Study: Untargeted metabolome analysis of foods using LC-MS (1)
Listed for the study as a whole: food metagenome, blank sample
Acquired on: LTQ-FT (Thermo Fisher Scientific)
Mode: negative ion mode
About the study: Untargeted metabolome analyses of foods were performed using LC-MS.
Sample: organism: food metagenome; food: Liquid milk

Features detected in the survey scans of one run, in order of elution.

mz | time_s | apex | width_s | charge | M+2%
690.483 | 4320 | 2.5e3 | 22 | - | -
789.127 | 4320 | 1.9e3 | 29 | - | -
613.776 | 4323 | 2.7e3 | 16 | - | -
323.096 | 4326 | 1.9e3 | 293 | - | -
369.101 | 4330 | 2.5e3 | 47 | - | -
538.089 | 4330 | 1.9e3 | 387 | - | -
568.082 | 4330 | 1.8e3 | 279 | - | -
690.525 | 4342 | 2.4e3 | 13 | - | -
613.825 | 4345 | 2.2e3 | 19 | - | -
690.550 | 4345 | 2.2e3 | 19 | - | -
613.810 | 4352 | 2.4e3 | 16 | - | -
789.158 | 4361 | 2.0e3 | 12 | - | -
357.244 | 4361 | 2.0e3 | 36 | 1 | -
369.101 | 4370 | 2.2e3 | 20 | - | -
413.906 | 4373 | 1.9e3 | 20 | - | -
784.176 | 4375 | 2.0e3 | 13 | - | -
630.003 | 4378 | 1.5e4 | 41 | 1 | -
369.101 | 4378 | 2.6e3 | 49 | - | -
288.049 | 4378 | 2.5e3 | 10 | - | -
251.065 | 4380 | 1.0e4 | 12 | - | -
613.774 | 4380 | 7.5e3 | 15 | - | -
394.577 | 4380 | 6.2e3 | 20 | - | -
378.938 | 4380 | 2.9e3 | 38 | - | -
298.078 | 4380 | 2.2e3 | 30 | - | -
539.120 | 4380 | 2.2e3 | 30 | - | -
613.811 | 4383 | 1.5e4 | 16 | - | -
552.427 | 4383 | 9.7e3 | 30 | - | -
424.947 | 4383 | 8.6e3 | 14 | - | -
394.597 | 4383 | 8.1e3 | 21 | - | -
644.068 | 4383 | 5.8e3 | 25 | - | -
920.695 | 4383 | 5.7e3 | 26 | - | -
460.359 | 4383 | 5.6e3 | 24 | - | -
368.291 | 4383 | 4.0e3 | 24 | - | -
611.602 | 4383 | 3.7e3 | 28 | - | -
963.524 | 4383 | 2.7e3 | 17 | - | -
964.295 | 4383 | 2.3e3 | 25 | - | -
932.306 | 4383 | 2.2e3 | 33 | - | -
254.077 | 4383 | 2.2e3 | 33 | - | -
325.181 | 4383 | 2.0e3 | 12 | - | -
251.056 | 4383 | 1.8e3 | 23 | - | -
